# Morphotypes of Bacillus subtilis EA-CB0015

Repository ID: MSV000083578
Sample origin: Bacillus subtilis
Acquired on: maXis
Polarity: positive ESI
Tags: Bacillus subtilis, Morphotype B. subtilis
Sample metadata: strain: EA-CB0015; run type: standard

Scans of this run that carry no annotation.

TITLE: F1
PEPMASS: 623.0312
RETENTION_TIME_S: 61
|ProductMz|Relative|
|:-:|:-:|
|540.0060|100|
|477.9898|85|
|558.0185|54|
|475.9904|49|
|393.9712|37|
|413.9797|36|
|623.0344|33|
|269.9352|26|
|287.9512|24|
|455.9829|23|
|415.9683|22|
|331.9556|20|
|125.9872|20|
|351.9562|18|
|289.9398|17|
|333.9453|16|
|311.9499|16|
|478.9805|15|

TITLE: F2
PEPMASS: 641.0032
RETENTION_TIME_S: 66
|ProductMz|Relative|
|:-:|:-:|
|602.0261|100|
|603.0220|19|
|538.0135|17|
|582.0135|10|
|520.8311|8|
|374.8471|8|
|461.9851|8|
|581.9429|8|
|631.0038|8|
|637.9839|8|
|464.9805|7|
|542.0124|7|
|125.9933|6|
|540.0417|6|

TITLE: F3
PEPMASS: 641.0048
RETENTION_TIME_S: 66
|ProductMz|Relative|
|:-:|:-:|
|602.0236|100|
|601.9682|21|
|603.0300|21|
|539.0190|13|
|582.0195|12|
|604.0452|12|
|641.0096|11|
|249.9756|10|
|294.9590|9|
|519.9777|8|
|331.9671|8|
|637.9721|8|
|542.9646|7|

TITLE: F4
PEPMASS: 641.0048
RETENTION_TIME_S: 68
|ProductMz|Relative|
|:-:|:-:|
|602.0226|100|
|562.0075|15|
|641.0078|10|
|603.0151|7|
|582.0322|6|
|518.0269|5|
|637.9672|5|
|286.9189|4|
|151.9915|4|
|332.9239|4|
|581.9587|4|
|371.9760|4|
|480.0052|4|
|520.0091|4|
|348.1642|4|
|415.9247|3|

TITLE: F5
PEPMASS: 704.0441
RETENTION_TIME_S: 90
|ProductMz|Relative|
|:-:|:-:|
|644.0056|100|
|602.0208|28|
|645.0076|12|
|583.0166|9|
|139.0815|8|
|391.0817|7|
|622.0181|6|
|182.9941|6|
|625.9852|6|
|677.9781|6|
|205.9893|6|
|685.9917|5|

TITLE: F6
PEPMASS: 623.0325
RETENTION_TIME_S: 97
|ProductMz|Relative|
|:-:|:-:|
|540.0060|100|
|623.0315|96|
|477.9890|39|
|558.0151|35|
|475.9924|22|
|393.9702|21|
|455.9858|20|
|415.9722|15|
|413.9753|13|
|541.0099|13|
|331.9534|12|
|457.9823|8|
|351.9593|8|
|289.9418|7|
|353.9562|6|
|478.9858|5|
|373.9628|5|
|290.9276|5|

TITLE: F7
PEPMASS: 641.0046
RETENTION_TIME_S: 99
|ProductMz|Relative|
|:-:|:-:|
|602.0222|100|
|641.0000|15|
|603.0323|14|
|601.9188|12|
|622.0297|7|
|539.9987|7|
|522.0142|6|
|459.1011|6|
|472.8398|5|
|582.0140|5|
|337.0096|5|
|558.0157|5|
|618.9069|5|
|414.0722|5|

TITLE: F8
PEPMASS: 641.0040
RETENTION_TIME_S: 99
|ProductMz|Relative|
|:-:|:-:|
|602.0248|100|
|582.0178|18|
|641.0011|16|
|455.9839|14|
|603.0150|11|
|520.0012|7|
|457.9681|6|
|525.1419|5|
|401.0817|5|
|524.3521|5|
|615.7421|4|
|562.0117|4|

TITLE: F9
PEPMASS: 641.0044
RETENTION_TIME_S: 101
|ProductMz|Relative|
|:-:|:-:|
|602.0251|100|
|582.0244|21|
|603.0137|14|
|562.0121|11|
|540.0093|10|
|641.0118|9|
|455.9795|8|
|490.0182|7|
|597.9825|7|
|191.9608|6|
|332.9412|6|
|428.9299|6|
|378.9554|6|
|211.0065|6|
|579.7615|6|
|292.9162|5|

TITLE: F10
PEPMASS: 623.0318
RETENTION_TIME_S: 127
|ProductMz|Relative|
|:-:|:-:|
|540.0059|100|
|623.0321|84|
|477.9896|41|
|558.0170|34|
|393.9698|25|
|475.9937|21|
|455.9872|21|
|413.9771|15|
|415.9720|14|
|331.9541|12|
|541.0093|11|
|351.9595|8|
|289.9429|7|
|457.9833|6|
|353.9544|5|
|287.9459|5|
|291.9384|5|
|269.9372|5|

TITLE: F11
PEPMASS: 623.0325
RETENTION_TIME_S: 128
|ProductMz|Relative|
|:-:|:-:|
|623.0316|100|
|540.0059|96|
|477.9898|41|
|558.0171|34|
|475.9940|23|
|393.9691|23|
|455.9866|19|
|415.9712|14|
|331.9534|12|
|413.9773|12|
|541.0106|11|
|351.9585|8|
|289.9420|7|
|478.9882|6|
|457.9831|6|
|353.9563|6|
|290.9273|5|
|269.9352|4|

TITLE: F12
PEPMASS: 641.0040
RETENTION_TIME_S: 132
|ProductMz|Relative|
|:-:|:-:|
|602.0223|100|
|603.0217|19|
|583.0182|9|
|518.0244|8|
|540.0074|8|
|601.9645|7|
|617.9825|6|
|399.9702|5|
|339.0472|5|
|537.9786|5|
|373.9404|5|
|622.7037|4|

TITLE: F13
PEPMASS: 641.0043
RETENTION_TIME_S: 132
|ProductMz|Relative|
|:-:|:-:|
|602.0202|100|
|603.0367|20|
|601.9159|10|
|640.9959|9|
|582.0371|8|
|404.0420|7|
|189.9703|7|
|316.9394|6|
|562.0444|6|
|367.1169|6|
|455.9920|6|
|351.9650|6|
|623.0116|6|
|266.9865|5|
|345.0509|5|
|424.9536|5|
|348.9838|5|
|581.9990|5|

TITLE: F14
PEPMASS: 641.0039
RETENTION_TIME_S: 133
|ProductMz|Relative|
|:-:|:-:|
|602.0203|100|
|603.0203|16|
|582.0135|11|
|539.9941|7|
|637.9840|7|
|191.9524|6|
|520.0195|6|
|604.0260|6|
|538.0075|5|
|601.8544|5|
|631.0025|5|
|543.0062|5|
|503.0217|5|
|599.9868|5|
|384.9110|4|
|562.0090|4|
|622.0497|4|
|247.9383|4|

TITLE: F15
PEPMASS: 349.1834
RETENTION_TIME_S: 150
|ProductMz|Relative|
|:-:|:-:|
|349.1817|100|
|110.0698|11|
|106.0353|8|
|313.9415|7|
|194.0961|7|
|187.0301|6|
|239.1508|6|
|264.1223|5|
|301.1217|5|
|164.0282|5|
|301.1537|5|
|135.0819|5|
|179.1148|5|
|136.0471|4|
|144.0801|4|
|184.9186|4|
|191.9563|4|
|218.0723|4|

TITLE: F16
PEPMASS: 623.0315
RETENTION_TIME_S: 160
|ProductMz|Relative|
|:-:|:-:|
|540.0054|100|
|623.0315|93|
|477.9890|45|
|558.0152|37|
|393.9701|24|
|455.9862|21|
|475.9943|19|
|413.9746|17|
|415.9727|14|
|331.9536|11|
|541.0079|11|
|351.9590|10|
|289.9415|7|
|457.9842|6|
|353.9564|6|
|290.9249|5|
|333.9475|5|
|291.9390|4|

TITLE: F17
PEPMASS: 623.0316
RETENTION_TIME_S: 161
|ProductMz|Relative|
|:-:|:-:|
|540.0052|100|
|623.0313|88|
|477.9885|46|
|558.0165|36|
|475.9931|27|
|393.9693|23|
|455.9864|21|
|413.9752|16|
|415.9715|15|
|331.9530|13|
|541.0073|11|
|351.9591|8|
|457.9813|8|
|289.9411|7|
|291.9389|5|
|333.9455|5|
|352.9436|5|
|287.9471|5|

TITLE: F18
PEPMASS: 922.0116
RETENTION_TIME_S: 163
|ProductMz|Relative|
|:-:|:-:|
|922.0106|100|
|644.0020|4|
|622.0296|3|
|789.9738|3|
|594.2915|2|
|304.0967|2|
|314.1594|2|
|576.9189|2|

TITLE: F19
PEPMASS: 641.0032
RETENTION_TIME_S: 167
|ProductMz|Relative|
|:-:|:-:|
|602.0178|100|
|641.0059|27|
|603.0403|13|
|204.0852|10|
|562.0250|9|
|582.0081|8|
|436.8936|7|
|203.1099|7|
|604.0400|7|
|444.7777|7|
|583.0350|7|
|621.9668|7|
|322.8107|6|
|622.0655|6|
|393.9695|6|
|617.9756|6|
|448.8065|6|
|369.1390|6|

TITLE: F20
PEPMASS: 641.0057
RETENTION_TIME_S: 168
|ProductMz|Relative|
|:-:|:-:|
|602.0212|100|
|603.0394|18|
|540.0014|15|
|599.0475|8|
|582.0025|8|
|456.0024|8|
|637.9636|7|
|640.9967|7|
|183.0669|6|
|435.9470|6|
|252.1192|6|
|538.0026|6|
|519.0276|5|
|562.0203|5|

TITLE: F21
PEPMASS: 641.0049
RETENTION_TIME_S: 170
|ProductMz|Relative|
|:-:|:-:|
|602.0239|100|
|641.0046|11|
|393.9701|10|
|622.0546|8|
|582.0637|7|
|455.9961|6|
|603.0187|6|
|136.9957|6|
|517.9956|6|
|318.9940|6|
|236.0888|5|
|562.0160|5|
|354.2006|5|
|327.1056|5|
|171.0797|5|
|380.1605|5|
|258.1978|5|
|601.9614|5|

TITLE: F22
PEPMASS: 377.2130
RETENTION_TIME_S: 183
|ProductMz|Relative|
|:-:|:-:|
|377.2168|100|
|116.0710|10|
|99.1018|8|
|313.2094|6|
|137.0955|5|
|147.0882|5|
|314.1754|5|
|121.0889|5|
|286.1942|5|
|215.0269|5|
|229.0796|4|
|360.1810|4|
|130.9919|4|
|159.1071|4|
|157.0993|4|
|178.0735|4|
|204.0720|4|
|238.9294|4|

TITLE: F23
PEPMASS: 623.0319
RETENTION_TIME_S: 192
|ProductMz|Relative|
|:-:|:-:|
|623.0313|100|
|540.0060|98|
|477.9889|36|
|558.0159|33|
|393.9699|22|
|475.9929|21|
|455.9867|20|
|415.9712|15|
|413.9767|13|
|331.9537|12|
|541.0091|10|
|351.9593|10|
|457.9815|8|
|289.9416|7|
|395.9647|6|
|353.9513|5|
|290.9260|5|
|269.9366|5|

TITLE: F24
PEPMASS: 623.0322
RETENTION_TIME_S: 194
|ProductMz|Relative|
|:-:|:-:|
|623.0318|100|
|540.0060|94|
|477.9882|42|
|558.0160|30|
|393.9719|24|
|475.9947|23|
|455.9852|20|
|413.9771|17|
|415.9704|13|
|541.0091|13|
|331.9532|11|
|351.9596|8|
|353.9527|6|
|395.9652|6|
|289.9434|6|
|457.9845|5|
|290.9277|5|
|269.9361|5|

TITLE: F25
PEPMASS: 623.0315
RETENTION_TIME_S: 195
|ProductMz|Relative|
|:-:|:-:|
|540.0061|100|
|623.0311|90|
|477.9898|42|
|558.0170|36|
|393.9706|27|
|475.9922|25|
|455.9869|20|
|415.9703|17|
|413.9757|14|
|541.0085|13|
|331.9522|11|
|351.9601|10|
|289.9431|8|
|457.9835|8|
|395.9643|5|
|373.9634|5|
|353.9573|5|
|329.9574|5|

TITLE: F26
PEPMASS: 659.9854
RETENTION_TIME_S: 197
|ProductMz|Relative|
|:-:|:-:|
|657.3680|100|
|658.3764|32|
|602.0153|21|
|386.7627|9|
|240.1050|8|
|112.0427|8|
|657.9776|8|
|319.1136|7|
|657.1716|7|
|129.1037|6|
|410.2718|6|
|173.1020|6|
|373.2276|6|
|495.2639|6|
|334.8998|6|
|658.3036|6|
|186.0606|6|
|290.9283|6|

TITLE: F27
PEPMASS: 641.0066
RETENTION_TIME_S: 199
|ProductMz|Relative|
|:-:|:-:|
|602.0225|100|
|603.0245|13|
|431.1632|10|
|518.0093|8|
|450.1894|7|
|110.0751|6|
|226.1222|6|
|438.2474|6|
|601.9407|6|
|272.0766|6|
|562.0068|6|
|599.3094|6|
|153.0616|6|
|455.9871|6|
|446.1736|6|
|165.0735|6|
|266.0593|6|
|465.2825|6|

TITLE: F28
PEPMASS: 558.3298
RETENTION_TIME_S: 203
|ProductMz|Relative|
|:-:|:-:|
|263.1371|100|
|360.1900|57|
|129.1062|16|
|361.1925|10|
|212.1093|10|
|264.1551|9|
|265.1222|8|
|119.0700|6|
|268.1251|6|
|226.1535|6|
|171.1589|6|
|340.1849|6|
|297.0162|6|
|304.0606|6|
|486.1656|6|
|199.1783|5|
|245.1277|5|
|183.0760|5|

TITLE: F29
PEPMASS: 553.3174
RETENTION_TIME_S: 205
|ProductMz|Relative|
|:-:|:-:|
|553.3178|100|
|551.3056|5|
|431.0313|5|
|136.0802|4|
|326.2015|4|
|151.1118|4|
|243.1129|4|
|129.1028|4|
|172.1414|4|
|140.0687|4|
|260.1020|4|
|548.1856|4|
|284.9400|4|
|284.1806|4|
|252.0744|3|
|164.1523|3|
|177.1659|3|
|200.1446|3|

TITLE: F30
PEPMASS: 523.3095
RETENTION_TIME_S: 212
|ProductMz|Relative|
|:-:|:-:|
|523.3104|100|
|521.2878|9|
|199.1800|6|
|287.1024|5|
|221.1102|4|
|340.1660|4|
|378.0696|4|
|154.0830|4|
|267.1859|3|
|213.0599|3|
|226.1571|3|
|241.0515|3|
|310.1079|3|
|405.1895|3|
|371.1765|3|
|440.8951|3|
|476.2751|3|
|257.1621|3|

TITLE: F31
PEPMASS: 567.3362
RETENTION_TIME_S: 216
|ProductMz|Relative|
|:-:|:-:|
|567.3314|100|
|565.3162|10|
|410.2773|7|
|513.2736|6|
|127.0573|6|
|222.1513|5|
|294.1217|5|
|353.2292|5|
|127.0931|5|
|111.1194|4|
|185.0685|4|
|221.0558|4|
|240.1751|4|
|354.1234|4|
|287.1062|4|
|315.1689|4|
|366.3248|4|
|199.1767|4|

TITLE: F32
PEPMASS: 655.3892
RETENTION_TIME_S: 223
|ProductMz|Relative|
|:-:|:-:|
|655.3871|100|
|653.3708|9|
|217.0944|7|
|287.0273|7|
|360.2032|7|
|243.1446|7|
|453.2251|7|
|634.4111|7|
|296.1967|6|
|426.1507|6|
|203.0377|6|
|242.1014|6|
|581.7983|6|
|171.1458|6|
|424.8056|6|
|183.0728|6|
|295.1130|6|
|162.0663|6|

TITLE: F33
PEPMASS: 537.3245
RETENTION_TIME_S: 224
|ProductMz|Relative|
|:-:|:-:|
|136.0766|100|
|537.3237|98|
|212.1035|51|
|299.1380|32|
|196.2065|30|
|137.0792|25|
|250.1156|24|
|375.1300|17|
|157.0594|16|
|261.0883|16|
|335.2305|15|
|209.0915|15|
|325.2533|15|
|278.1093|14|
|188.0713|12|
|221.1908|12|
|279.1102|11|
|184.0713|11|

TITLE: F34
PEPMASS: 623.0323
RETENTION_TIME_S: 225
|ProductMz|Relative|
|:-:|:-:|
|540.0056|100|
|623.0327|94|
|477.9893|39|
|558.0173|35|
|393.9689|24|
|475.9935|22|
|455.9867|21|
|413.9775|15|
|541.0094|15|
|415.9724|15|
|331.9515|12|
|351.9593|10|
|289.9430|8|
|457.9865|7|
|373.9626|6|
|291.9400|6|
|353.9568|5|
|559.0195|5|

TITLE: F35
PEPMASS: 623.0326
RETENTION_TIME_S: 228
|ProductMz|Relative|
|:-:|:-:|
|540.0064|100|
|623.0320|92|
|477.9895|40|
|558.0171|33|
|393.9704|24|
|475.9940|21|
|455.9865|21|
|413.9773|14|
|331.9529|13|
|541.0099|13|
|415.9703|12|
|351.9602|8|
|457.9850|7|
|289.9414|6|
|329.9581|5|
|309.9509|5|
|287.9445|4|
|269.9360|4|

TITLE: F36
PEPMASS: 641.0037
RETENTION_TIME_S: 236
|ProductMz|Relative|
|:-:|:-:|
|602.0272|100|
|286.1794|17|
|603.0387|14|
|582.0272|11|
|105.0322|9|
|204.0889|8|
|322.0537|8|
|571.3427|8|
|578.2773|8|
|639.3226|8|
|179.0932|7|
|399.2554|7|
|425.2296|7|
|601.9490|7|
|350.1216|7|
|482.1607|7|
|499.2799|7|
|639.3596|7|

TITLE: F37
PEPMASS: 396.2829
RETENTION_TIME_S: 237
|ProductMz|Relative|
|:-:|:-:|
|277.2264|100|
|278.2283|33|
|334.2825|27|
|396.2862|27|
|295.2389|23|
|335.2851|10|
|296.2326|7|
|291.2467|7|
|378.2702|6|
|360.2590|6|
|109.0782|5|
|352.2615|5|
|290.2608|5|
|247.0765|5|
|261.2232|5|
|334.2429|5|
|279.2330|4|
|102.0532|4|

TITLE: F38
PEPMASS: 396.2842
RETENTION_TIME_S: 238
|ProductMz|Relative|
|:-:|:-:|
|277.2265|100|
|295.2352|24|
|278.2321|21|
|334.2793|17|
|396.2852|16|
|276.2423|6|
|249.2366|5|
|335.2809|5|
|378.2707|4|
|316.2765|4|
|279.2356|3|

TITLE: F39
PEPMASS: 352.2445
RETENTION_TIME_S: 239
|ProductMz|Relative|
|:-:|:-:|
|352.2437|100|
|350.2254|17|
|277.2222|7|
|194.1087|5|
|238.0650|5|
|120.0801|5|
|136.9908|5|
|303.2645|5|
|311.9347|5|
|247.9319|5|
|175.1467|5|
|246.9219|5|
|254.1120|5|
|95.0785|5|
|154.0973|5|
|281.1173|5|
|178.0166|4|
|268.9904|4|

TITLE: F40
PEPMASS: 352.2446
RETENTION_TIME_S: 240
|ProductMz|Relative|
|:-:|:-:|
|352.2440|100|
|350.2306|24|
|95.0868|4|
|194.1168|3|
|271.9345|3|
|324.1566|2|
|147.0139|2|
|277.2173|2|
|151.1100|2|
|237.2031|2|
|154.0226|2|
|179.1247|2|
|250.1151|2|
|350.1245|2|
|140.1408|2|
|228.8972|2|
|162.9945|2|
|290.9718|2|

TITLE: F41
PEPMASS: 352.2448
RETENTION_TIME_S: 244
|ProductMz|Relative|
|:-:|:-:|
|352.2442|100|
|350.2294|58|
|237.1099|8|
|207.0381|7|
|106.0300|7|
|167.0863|7|
|95.0850|7|
|136.9901|7|
|290.9464|6|
|180.1712|6|
|231.0103|6|
|247.1567|6|
|334.9670|6|
|227.1416|6|
|105.0715|6|
|156.9843|6|
|287.2389|6|
|266.1550|6|

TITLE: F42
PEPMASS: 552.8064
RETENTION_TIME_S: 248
|ProductMz|Relative|
|:-:|:-:|
|198.2218|100|
|136.0750|76|
|209.0964|40|
|317.1455|31|
|213.0882|23|
|199.2249|23|
|133.0613|22|
|300.1173|21|
|278.1150|21|
|275.0998|20|
|220.0935|18|
|212.1038|17|
|392.1541|15|
|354.2646|15|
|352.2421|13|
|320.1271|13|
|229.1247|12|
|299.1307|12|

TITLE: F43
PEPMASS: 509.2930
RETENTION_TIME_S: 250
|ProductMz|Relative|
|:-:|:-:|
|198.2217|100|
|230.1128|50|
|213.0865|34|
|133.0594|24|
|177.1113|19|
|136.0773|18|
|181.0984|15|
|157.0610|14|
|261.0945|14|
|275.1056|14|
|221.1335|13|
|366.2644|13|
|133.0878|11|
|213.0623|10|
|129.0699|9|
|212.1056|9|
|279.0973|9|
|278.1141|9|

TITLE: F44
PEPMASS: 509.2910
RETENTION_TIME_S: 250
|ProductMz|Relative|
|:-:|:-:|
|198.2209|100|
|230.1125|64|
|213.0890|27|
|278.1062|16|
|309.2500|16|
|340.1613|16|
|417.1411|16|
|209.0905|14|
|231.1193|13|
|133.0875|12|
|133.0594|12|
|177.1091|12|
|136.0747|11|
|320.1169|11|
|157.0598|11|
|199.2288|10|
|509.2982|9|
|229.1542|8|

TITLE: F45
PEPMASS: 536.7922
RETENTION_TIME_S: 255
|ProductMz|Relative|
|:-:|:-:|
|136.0776|100|
|184.2049|45|
|261.0840|30|
|212.1039|27|
|209.1890|24|
|250.1217|24|
|299.1361|24|
|233.0914|21|
|278.1147|17|
|137.0800|16|
|356.2795|16|
|375.1331|16|
|120.0660|16|
|198.2186|15|
|209.0950|13|
|132.0766|12|
|316.1605|12|
|271.2382|12|

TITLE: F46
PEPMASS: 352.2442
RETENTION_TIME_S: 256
|ProductMz|Relative|
|:-:|:-:|
|352.2441|100|
|350.2311|22|
|194.1134|12|
|281.1355|8|
|232.1115|7|
|247.9351|5|
|233.1032|5|
|201.1218|5|
|199.0234|4|
|102.0562|4|
|107.0888|4|
|296.0311|4|
|149.0952|4|
|182.0989|4|
|227.0827|4|
|324.2573|4|
|236.0395|3|
|291.2055|3|

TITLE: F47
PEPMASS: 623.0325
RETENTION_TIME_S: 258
|ProductMz|Relative|
|:-:|:-:|
|540.0055|100|
|623.0322|89|
|477.9890|38|
|558.0169|36|
|475.9934|25|
|455.9859|24|
|393.9708|23|
|413.9769|16|
|415.9724|14|
|541.0075|13|
|331.9536|12|
|351.9585|8|
|457.9848|7|
|289.9449|6|
|125.9920|6|
|373.9629|5|
|395.9681|5|
|329.9570|5|

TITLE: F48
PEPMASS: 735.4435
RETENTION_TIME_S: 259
|ProductMz|Relative|
|:-:|:-:|
|211.1435|100|
|324.2247|51|
|183.1495|33|
|310.2098|16|
|735.4409|16|
|423.2986|14|
|212.1485|13|
|120.0796|12|
|424.2965|11|
|129.1005|11|
|395.3094|10|
|110.0724|10|
|622.3696|10|
|184.1519|9|
|219.1582|8|
|247.1420|8|
|325.2277|8|
|457.2789|8|

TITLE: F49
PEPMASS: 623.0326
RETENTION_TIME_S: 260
|ProductMz|Relative|
|:-:|:-:|
|540.0057|100|
|623.0312|98|
|477.9897|40|
|558.0159|32|
|475.9945|24|
|393.9699|22|
|455.9863|20|
|413.9768|16|
|415.9714|13|
|541.0085|11|
|331.9521|11|
|351.9613|10|
|289.9430|8|
|457.9813|6|
|478.9902|5|
|333.9485|5|
|353.9521|5|
|476.9966|4|

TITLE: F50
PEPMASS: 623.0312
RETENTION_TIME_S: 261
|ProductMz|Relative|
|:-:|:-:|
|540.0049|100|
|623.0322|93|
|477.9890|40|
|558.0168|35|
|475.9929|23|
|455.9872|20|
|393.9699|18|
|413.9744|15|
|415.9721|14|
|331.9525|13|
|541.0074|11|
|351.9579|9|
|457.9805|7|
|289.9441|6|
|478.9858|6|
|287.9482|5|
|290.9269|5|
|353.9525|5|

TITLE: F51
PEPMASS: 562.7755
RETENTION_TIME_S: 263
|ProductMz|Relative|
|:-:|:-:|
|539.7477|100|
|548.2618|77|
|540.2481|57|
|554.2606|47|
|548.7613|43|
|554.7624|24|
|549.2606|18|
|540.7538|18|
|530.7438|14|
|531.2336|14|
|555.2642|13|
|136.0751|13|
|539.2543|10|
|531.7421|8|
|198.2226|8|
|562.7709|6|
|541.2583|6|
|524.7469|6|

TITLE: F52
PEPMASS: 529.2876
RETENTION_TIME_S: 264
|ProductMz|Relative|
|:-:|:-:|
|212.1024|100|
|136.0768|76|
|278.1172|37|
|198.2222|30|
|327.2624|25|
|181.0971|25|
|233.0947|22|
|267.2448|20|
|392.1507|20|
|209.0856|16|
|389.1190|15|
|95.0891|13|
|269.1184|13|
|279.1151|12|
|213.0955|12|
|323.1258|12|
|166.0511|12|
|328.2785|11|

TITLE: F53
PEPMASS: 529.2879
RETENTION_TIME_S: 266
|ProductMz|Relative|
|:-:|:-:|
|212.1025|100|
|198.2203|37|
|327.2595|28|
|136.0782|27|
|285.2532|25|
|209.0891|16|
|278.1172|14|
|181.1014|11|
|328.2635|11|
|223.2070|10|
|120.0811|10|
|188.0698|10|
|527.3359|10|
|282.2486|10|
|298.1438|9|
|167.0437|9|
|213.1051|9|
|406.2606|8|

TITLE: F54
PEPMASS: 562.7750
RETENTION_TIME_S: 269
|ProductMz|Relative|
|:-:|:-:|
|539.7477|100|
|540.2510|68|
|548.2628|42|
|554.2609|37|
|554.7643|29|
|548.7650|28|
|540.7537|17|
|531.2334|15|
|555.2639|10|
|530.7404|7|
|549.2599|7|
|198.2197|7|
|531.7511|6|
|136.0763|6|
|223.2036|6|
|525.7546|5|
|541.7421|5|
|530.2545|5|

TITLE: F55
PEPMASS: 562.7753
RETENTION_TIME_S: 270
|ProductMz|Relative|
|:-:|:-:|
|539.7477|100|
|540.2488|68|
|554.2602|45|
|548.2621|43|
|554.7612|23|
|548.7642|21|
|540.7521|21|
|531.2316|12|
|549.2667|11|
|198.2223|9|
|555.2639|8|
|530.7439|8|
|531.7349|8|
|136.0753|7|
|517.7531|7|
|541.2556|6|
|524.7466|6|
|539.2577|5|

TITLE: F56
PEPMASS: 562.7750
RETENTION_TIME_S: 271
|ProductMz|Relative|
|:-:|:-:|
|548.2615|100|
|548.7607|64|
|539.7489|45|
|540.2484|40|
|554.2603|32|
|539.2579|20|
|554.7618|18|
|549.2665|18|
|136.0773|17|
|198.2180|14|
|531.2438|11|
|530.7379|10|
|540.7534|9|
|533.2559|8|
|541.2624|8|
|525.7457|7|
|534.2626|7|
|137.0827|7|

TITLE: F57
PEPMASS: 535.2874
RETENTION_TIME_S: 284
|ProductMz|Relative|
|:-:|:-:|
|136.0755|100|
|198.2205|69|
|107.0512|15|
|278.1181|14|
|209.0923|13|
|233.0919|12|
|250.1163|12|
|181.0991|12|
|261.0868|11|
|212.1031|10|
|281.1219|10|
|199.2257|9|
|375.1297|9|
|210.0896|9|
|327.2607|9|
|392.1555|9|
|137.0783|8|
|410.1635|8|

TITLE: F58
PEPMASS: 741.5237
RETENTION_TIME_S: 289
|ProductMz|Relative|
|:-:|:-:|
|382.2553|100|
|383.2599|22|
|426.2816|11|
|396.2721|7|
|380.2377|6|
|320.2561|5|
|142.0471|5|
|364.2458|4|
|410.2496|4|
|427.2882|4|
|366.2490|3|

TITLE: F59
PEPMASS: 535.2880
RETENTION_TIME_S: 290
|ProductMz|Relative|
|:-:|:-:|
|136.0758|100|
|198.2198|58|
|209.0916|19|
|250.1172|16|
|181.0981|16|
|261.0872|15|
|278.1123|15|
|223.2068|14|
|226.1155|12|
|233.0913|11|
|323.1388|10|
|199.2224|10|
|275.1056|9|
|299.1334|9|
|107.0491|8|
|309.2546|8|
|137.0731|8|
|279.1133|8|

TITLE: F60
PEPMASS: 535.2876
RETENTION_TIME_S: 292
|ProductMz|Relative|
|:-:|:-:|
|136.0754|100|
|198.2203|82|
|181.0988|44|
|133.0867|43|
|261.0881|28|
|177.1125|28|
|137.0784|24|
|250.1210|23|
|133.0622|20|
|235.1533|20|
|157.0622|19|
|278.1118|18|
|118.0885|18|
|279.1167|17|
|212.1033|17|
|260.1010|16|
|375.1301|15|
|147.1046|15|

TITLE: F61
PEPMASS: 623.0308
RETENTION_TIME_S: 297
|ProductMz|Relative|
|:-:|:-:|
|623.0311|100|
|540.0054|96|
|477.9869|37|
|558.0151|31|
|455.9846|24|
|393.9703|23|
|475.9909|22|
|415.9696|14|
|541.0065|13|
|413.9748|12|
|331.9529|11|
|351.9601|10|
|289.9424|6|
|457.9820|6|
|291.9377|5|
|478.9835|5|
|287.9449|5|
|373.9648|4|

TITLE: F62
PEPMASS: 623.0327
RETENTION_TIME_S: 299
|ProductMz|Relative|
|:-:|:-:|
|623.0317|100|
|540.0059|96|
|477.9896|43|
|558.0159|34|
|475.9926|20|
|393.9700|19|
|455.9842|19|
|415.9714|12|
|541.0080|11|
|413.9768|11|
|331.9530|11|
|351.9588|7|
|353.9559|7|
|289.9428|7|
|457.9821|6|
|290.9271|5|
|395.9650|4|
|287.9482|4|

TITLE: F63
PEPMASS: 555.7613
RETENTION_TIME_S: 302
|ProductMz|Relative|
|:-:|:-:|
|555.7612|100|
|177.1111|34|
|547.2510|25|
|133.0853|23|
|546.7542|14|
|547.7524|14|
|136.0747|8|
|198.2220|8|
|124.0834|8|
|147.1015|7|
|538.2413|6|
|540.7530|6|
|146.0939|6|
|109.0766|5|
|131.0719|5|
|539.7495|5|
|129.0940|5|
|548.2540|5|

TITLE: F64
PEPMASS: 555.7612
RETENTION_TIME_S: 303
|ProductMz|Relative|
|:-:|:-:|
|133.0868|100|
|177.1120|63|
|198.2202|28|
|221.1401|28|
|136.0745|22|
|212.1011|21|
|102.0692|19|
|235.1563|19|
|199.0888|19|
|547.2521|18|
|222.1358|17|
|168.1077|17|
|195.1055|15|
|278.1152|13|
|517.2329|13|
|553.3348|13|
|101.0588|13|
|311.2061|13|

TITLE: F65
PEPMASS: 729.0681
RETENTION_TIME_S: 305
|ProductMz|Relative|
|:-:|:-:|
|382.2574|100|
|368.2747|95|
|369.2794|45|
|136.0765|43|
|133.0865|23|
|212.1004|22|
|548.2615|21|
|383.2593|21|
|198.2225|20|
|338.2639|17|
|177.1116|17|
|512.2634|16|
|309.2495|15|
|173.0978|15|
|233.0911|14|
|380.2438|14|
|278.1118|13|
|635.3679|12|

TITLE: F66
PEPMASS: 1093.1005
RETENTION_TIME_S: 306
|ProductMz|Relative|
|:-:|:-:|
|1040.5470|100|
|1057.5751|65|
|1041.5480|59|
|1023.5253|46|
|1069.5605|46|
|1058.5726|43|
|1052.5448|26|
|1059.5649|22|
|1070.5730|21|
|1024.5283|20|
|410.1776|18|
|1042.5543|17|
|1053.5482|16|
|635.3752|16|
|1006.4833|14|
|652.3967|13|
|1025.5280|13|
|1040.4310|12|

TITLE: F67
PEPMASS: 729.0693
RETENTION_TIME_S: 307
|ProductMz|Relative|
|:-:|:-:|
|133.0861|100|
|177.1131|78|
|136.0750|70|
|198.2217|45|
|212.1044|27|
|278.1116|25|
|221.1401|23|
|233.0890|21|
|173.1145|20|
|226.1215|20|
|191.1286|19|
|512.2549|18|
|127.0734|18|
|147.1055|17|
|521.3291|17|
|173.0964|16|
|101.0619|16|
|635.3730|16|

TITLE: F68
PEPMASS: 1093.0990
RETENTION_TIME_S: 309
|ProductMz|Relative|
|:-:|:-:|
|1040.5439|100|
|1057.5729|80|
|1041.5349|54|
|1069.5773|50|
|1023.5176|46|
|1058.5623|43|
|1042.5492|30|
|1024.5132|26|
|1052.5465|24|
|1070.5543|21|
|1059.5789|19|
|1053.5115|18|
|652.4033|17|
|212.1047|16|
|653.3919|16|
|1070.5983|15|
|1025.5145|12|
|1008.4950|12|

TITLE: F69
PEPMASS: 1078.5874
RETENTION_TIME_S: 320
|ProductMz|Relative|
|:-:|:-:|
|1040.5476|100|
|1057.5710|64|
|1041.5477|51|
|1023.5286|35|
|1058.5734|32|
|1069.5646|20|
|1042.5499|17|
|1059.5751|15|
|1024.5302|15|
|1070.5750|13|
|1006.4850|11|
|652.4046|8|
|1052.5536|7|
|1039.5431|7|
|1043.5603|7|
|1007.4968|7|
|1022.5400|7|
|1071.5819|6|

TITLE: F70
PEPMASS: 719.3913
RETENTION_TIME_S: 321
|ProductMz|Relative|
|:-:|:-:|
|136.0754|100|
|198.2222|46|
|278.1143|26|
|299.1333|22|
|323.1308|21|
|652.4105|19|
|209.0893|18|
|261.0869|17|
|512.2711|17|
|328.2493|16|
|309.2546|15|
|223.2044|15|
|337.2472|14|
|250.1163|13|
|389.1392|13|
|635.3717|13|
|184.1085|13|
|354.2720|12|

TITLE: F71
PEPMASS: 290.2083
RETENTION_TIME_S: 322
|ProductMz|Relative|
|:-:|:-:|
|290.2062|100|
|203.1781|15|
|185.1380|7|
|107.0843|7|
|187.0421|7|
|242.2475|6|
|136.0737|6|
|201.1556|5|
|133.0491|5|
|173.0978|5|
|226.2513|5|
|159.0262|5|
|165.0554|5|
|137.1318|4|
|177.1219|4|
|247.0301|4|

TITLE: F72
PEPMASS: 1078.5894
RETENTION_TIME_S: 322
|ProductMz|Relative|
|:-:|:-:|
|1040.5514|100|
|1057.5734|79|
|1041.5428|57|
|1058.5704|46|
|1023.5210|44|
|1069.5697|33|
|1042.5569|29|
|1024.5203|19|
|1070.5778|17|
|1059.5693|16|
|1052.5438|15|
|652.4023|14|
|635.3835|12|
|1025.5278|11|
|1022.5266|10|
|1006.4791|10|
|1053.5374|9|
|1043.5410|9|

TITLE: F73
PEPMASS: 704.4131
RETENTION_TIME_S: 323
|ProductMz|Relative|
|:-:|:-:|
|437.1925|100|
|438.1949|22|
|290.2087|17|
|439.1974|4|
|291.2118|3|

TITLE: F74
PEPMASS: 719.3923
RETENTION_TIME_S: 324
|ProductMz|Relative|
|:-:|:-:|
|136.0758|100|
|437.1913|69|
|198.2220|64|
|212.1003|41|
|278.1129|40|
|635.3718|33|
|328.2524|29|
|250.1209|26|
|299.1335|26|
|137.0828|23|
|327.2589|22|
|309.2477|21|
|652.4092|21|
|406.1631|21|
|261.0832|20|
|323.1304|20|
|521.3287|18|
|520.7761|17|
